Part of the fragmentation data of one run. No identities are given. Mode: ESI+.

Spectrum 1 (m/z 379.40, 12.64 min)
73.044 25
75.024 100
117.072 55
118.030 28
256.209 56
267.000 38
274.216 22
286.217 86
287.220 26
300.198 16
328.263 40
328.273 34
368.258 94
369.260 26

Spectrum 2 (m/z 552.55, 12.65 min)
75.026 30
117.072 39
286.203 16
286.219 100
287.218 24
328.263 33
329.268 11
346.273 43
347.273 15
358.148 30
368.255 12
436.169 23
436.181 21
438.165 20

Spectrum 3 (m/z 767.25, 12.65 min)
117.072 12
286.217 12
328.263 100
329.273 18
330.272 4
336.047 5
338.051 10
340.051 7
346.275 21
347.276 4
368.260 9
393.044 4
444.055 5
446.043 5

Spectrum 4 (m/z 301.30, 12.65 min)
74.042 3
75.026 89
76.025 8
76.032 4
77.023 5
88.056 5
117.071 5
242.229 20
243.231 5
256.207 3
258.189 7
286.217 100
287.220 35
288.208 6

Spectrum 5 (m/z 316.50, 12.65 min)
74.042 23
75.025 100
76.029 11
86.093 9
89.055 9
117.074 14
118.030 47
256.209 76
257.204 16
258.186 32
258.213 9
259.184 9
274.218 28
275.223 12

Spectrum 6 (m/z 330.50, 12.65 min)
75.025 100
76.025 17
77.022 7
117.071 24
118.074 4
242.231 10
286.217 32
287.220 11
288.215 2
288.220 2
288.225 2
328.266 8

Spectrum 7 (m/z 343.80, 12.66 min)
75.025 100
76.026 4
77.021 2
117.073 21
118.073 2
230.211 5
230.219 2
242.229 10
243.229 2
286.217 56
287.220 38
288.215 4
288.220 4
328.266 4

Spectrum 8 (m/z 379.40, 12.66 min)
73.047 54
75.026 100
117.073 50
118.028 29
256.209 70
257.208 20
266.995 41
274.218 23
286.219 83
287.223 34
328.268 47
355.063 20
368.260 92
369.260 31

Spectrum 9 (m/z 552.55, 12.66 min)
75.025 27
117.071 52
230.209 9
286.219 100
287.220 22
328.266 37
329.263 10
346.275 50
347.265 10
347.281 18
358.150 24
368.255 19
436.177 16
438.168 13

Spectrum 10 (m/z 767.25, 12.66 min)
117.071 18
286.215 9
286.219 9
328.266 100
329.271 19
338.046 8
338.051 8
340.043 7
340.051 5
346.275 22
347.276 5
347.286 5
368.255 11
368.263 10

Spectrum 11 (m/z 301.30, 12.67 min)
75.026 82
76.026 10
117.072 6
242.223 11
242.230 19
286.216 93
286.221 100
287.205 9
287.219 28
287.226 27
287.236 10
288.210 6
288.215 7
288.219 8

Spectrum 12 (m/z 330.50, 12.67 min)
75.026 100
76.026 17
77.023 7
117.072 22
118.074 3
118.077 3
242.228 12
243.232 2
286.218 29
287.222 11
288.217 2
288.222 2
328.264 7

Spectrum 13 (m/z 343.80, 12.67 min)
75.024 100
76.025 5
76.027 5
117.072 24
230.208 5
230.212 5
242.230 14
243.232 3
243.237 3
286.218 80
287.222 25
288.217 5
288.222 5
328.267 4

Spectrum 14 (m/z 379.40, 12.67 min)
73.047 24
75.026 89
117.072 41
118.033 22
256.208 46
257.207 19
266.999 38
274.217 19
286.218 62
287.222 18
328.267 36
355.070 20
368.256 100
369.261 32

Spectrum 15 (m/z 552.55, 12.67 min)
75.026 23
117.072 40
286.216 100
287.219 20
287.229 20
328.262 38
329.267 10
346.271 35
347.272 11
358.149 22
368.254 15
368.275 8
436.173 20
438.167 17

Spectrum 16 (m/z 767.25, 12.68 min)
75.026 4
117.071 13
286.216 11
328.264 100
329.270 17
330.263 4
336.051 4
338.053 8
340.042 7
346.277 16
352.282 3
368.259 9
393.054 3
446.053 4

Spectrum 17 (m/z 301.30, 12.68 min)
74.038 3
75.026 77
76.024 6
77.021 3
88.057 7
117.074 6
118.028 3
242.224 17
258.183 5
286.197 4
286.218 100
287.222 22
287.241 5
288.224 6

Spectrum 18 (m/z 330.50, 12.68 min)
75.025 100
76.025 13
76.027 12
77.022 5
117.072 21
118.071 3
118.074 2
242.228 11
286.216 31
287.222 11
288.215 2
288.219 3
328.264 7

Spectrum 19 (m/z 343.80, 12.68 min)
75.025 100
76.026 4
117.072 18
230.208 4
230.214 3
242.228 9
243.232 2
286.218 58
287.222 16
287.236 3
288.219 3
328.262 3
328.267 3

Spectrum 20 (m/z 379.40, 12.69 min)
73.045 26
75.025 100
117.075 37
118.031 29
256.208 55
267.003 26
274.222 21
286.216 64
287.217 23
300.200 14
328.267 40
355.072 15
368.259 90
369.256 31

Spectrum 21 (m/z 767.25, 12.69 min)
117.072 12
286.218 9
328.264 100
329.267 58
330.263 4
338.042 7
340.050 5
346.274 20
347.272 4
347.283 4
352.284 4
368.256 9
391.048 4
446.050 4

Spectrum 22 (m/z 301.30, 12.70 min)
71.084 3
74.040 3
75.024 95
76.025 5
88.057 3
117.070 3
242.228 17
243.223 4
243.232 5
256.210 4
258.188 4
286.218 100
287.219 43
288.217 8

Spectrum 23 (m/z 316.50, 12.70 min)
74.039 9
75.027 100
76.027 6
77.023 6
86.099 8
117.072 10
118.032 44
256.208 85
257.207 13
257.218 17
258.190 27
258.208 8
259.186 12
274.220 27

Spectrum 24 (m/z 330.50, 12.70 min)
75.024 100
76.026 16
77.022 6
117.072 22
118.072 3
242.228 12
243.226 3
243.230 4
243.234 2
286.216 30
287.219 12
288.219 2
328.264 7

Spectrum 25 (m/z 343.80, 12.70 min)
75.024 100
76.026 5
117.072 25
230.210 5
242.221 7
242.226 11
242.230 11
243.230 2
286.216 73
287.222 21
288.217 5
288.222 5
328.267 4
328.272 3

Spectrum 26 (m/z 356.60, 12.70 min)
75.023 100
117.066 18
117.070 29
117.074 34
117.077 25
118.029 31
118.032 23
118.037 22
256.204 71
256.210 69
274.215 17
286.216 92
286.221 93
286.228 45

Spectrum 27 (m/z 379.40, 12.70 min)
73.045 29
75.026 100
117.072 47
118.032 29
256.206 72
266.999 37
274.222 23
286.218 87
287.214 25
287.224 23
300.197 18
328.264 40
368.262 74
369.256 20

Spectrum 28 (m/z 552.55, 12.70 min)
75.026 23
117.070 35
286.218 100
287.222 21
328.262 30
329.272 9
346.274 42
347.278 9
358.146 34
359.148 9
368.264 13
436.164 23
437.175 8
438.167 14

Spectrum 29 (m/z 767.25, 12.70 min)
117.072 17
286.211 11
328.264 100
329.270 23
330.263 8
336.043 6
338.048 7
340.045 6
346.277 16
352.279 10
368.256 23
369.261 6
446.053 5
448.048 5

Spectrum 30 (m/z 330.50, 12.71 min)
75.025 100
76.026 14
77.022 6
117.072 17
118.073 2
242.230 10
243.226 2
243.230 2
243.235 2
286.216 26
287.219 9
328.265 7

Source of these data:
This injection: run type: blank; method: in-house method, reversed-phase LC-HRMS
